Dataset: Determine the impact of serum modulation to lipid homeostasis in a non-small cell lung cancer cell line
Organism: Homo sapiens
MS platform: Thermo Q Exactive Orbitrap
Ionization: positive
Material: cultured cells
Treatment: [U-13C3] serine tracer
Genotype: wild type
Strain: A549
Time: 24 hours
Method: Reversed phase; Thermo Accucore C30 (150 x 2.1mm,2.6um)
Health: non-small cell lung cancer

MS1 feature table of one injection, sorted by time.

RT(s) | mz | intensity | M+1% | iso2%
2074 | 360.149 | 2.0e5 | - | -
2075 | 299.065 | 1.3e5 | - | -
2076 | 256.104 | 1.2e5 | - | -
2076 | 1335.242 | 9.3e4 | - | -
2077 | 366.108 | 1.0e5 | - | -
2079 | 343.136 | 1.2e5 | - | -
2082 | 216.922 | 1.7e5 | - | -
2082 | 487.032 | 9.0e4 | - | -
2084 | 341.099 | 6.6e5 | - | -
2084 | 413.120 | 3.0e5 | - | -
2084 | 271.115 | 2.3e5 | - | -
2084 | 519.241 | 2.0e5 | 24 | -
2084 | 419.044 | 1.6e5 | - | -
2084 | 343.208 | 1.3e5 | - | -
2084 | 469.168 | 1.0e5 | - | -
2085 | 420.884 | 1.6e5 | - | -
2085 | 389.250 | 1.5e5 | - | -
2085 | 661.246 | 9.3e4 | - | -
2085 | 501.086 | 9.0e4 | - | -
2086 | 645.272 | 3.5e5 | - | -
2086 | 217.104 | 1.6e5 | - | -
2087 | 398.150 | 2.4e5 | - | -
2088 | 430.913 | 2.8e5 | - | -
2088 | 427.067 | 1.3e5 | - | -
2088 | 485.112 | 1.3e5 | - | -
2088 | 387.235 | 8.8e4 | - | -
2089 | 498.901 | 1.6e5 | - | -
2089 | 566.891 | 1.0e5 | - | -
2089 | 352.897 | 9.8e4 | - | -
2089 | 242.925 | 1.2e5 | - | -
2090 | 226.951 | 7.0e5 | - | -
2090 | 630.332 | 1.0e5 | - | -
2091 | 258.110 | 2.9e5 | - | -
2091 | 362.926 | 2.1e5 | - | -
2091 | 294.938 | 1.3e5 | - | -
2091 | 488.872 | 1.1e5 | - | -
2091 | 821.377 | 9.5e4 | - | -
2091 | 280.092 | 8.8e4 | - | -
2107 | 214.144 | 4.6e5 | - | -
2119 | 220.191 | 7.5e5 | 11 | -
2119 | 218.175 | 2.8e5 | - | -
2119 | 206.175 | 2.2e5 | - | -
2119 | 203.176 | 2.1e5 | - | -
2119 | 278.233 | 1.8e5 | - | -
2119 | 234.206 | 1.7e5 | - | -
2119 | 236.186 | 1.6e5 | - | -
2119 | 234.170 | 1.6e5 | - | -
2119 | 250.201 | 1.4e5 | - | -
2119 | 219.170 | 1.3e5 | - | -
2119 | 216.160 | 1.2e5 | - | -
2119 | 232.191 | 1.1e5 | - | -
2119 | 205.191 | 1.1e5 | - | -
2119 | 204.160 | 1.1e5 | - | -
2119 | 261.217 | 1.0e5 | - | -
2119 | 264.217 | 1.0e5 | - | -
2119 | 217.191 | 1.0e5 | - | -
2119 | 220.155 | 9.5e4 | - | -
2119 | 248.186 | 9.5e4 | - | -
2119 | 248.222 | 9.4e4 | - | -
2119 | 233.186 | 9.2e4 | - | -
2119 | 276.217 | 9.2e4 | - | -
2122 | 220.040 | 9.6e4 | - | -
2125 | 408.789 | 1.3e5 | - | -
2125 | 363.791 | 9.5e4 | - | -
2146 | 220.039 | 1.3e5 | - | -
2156 | 240.109 | 2.6e5 | - | -
2157 | 220.039 | 2.4e5 | - | -
2157 | 760.585 | 1.0e5 | - | -
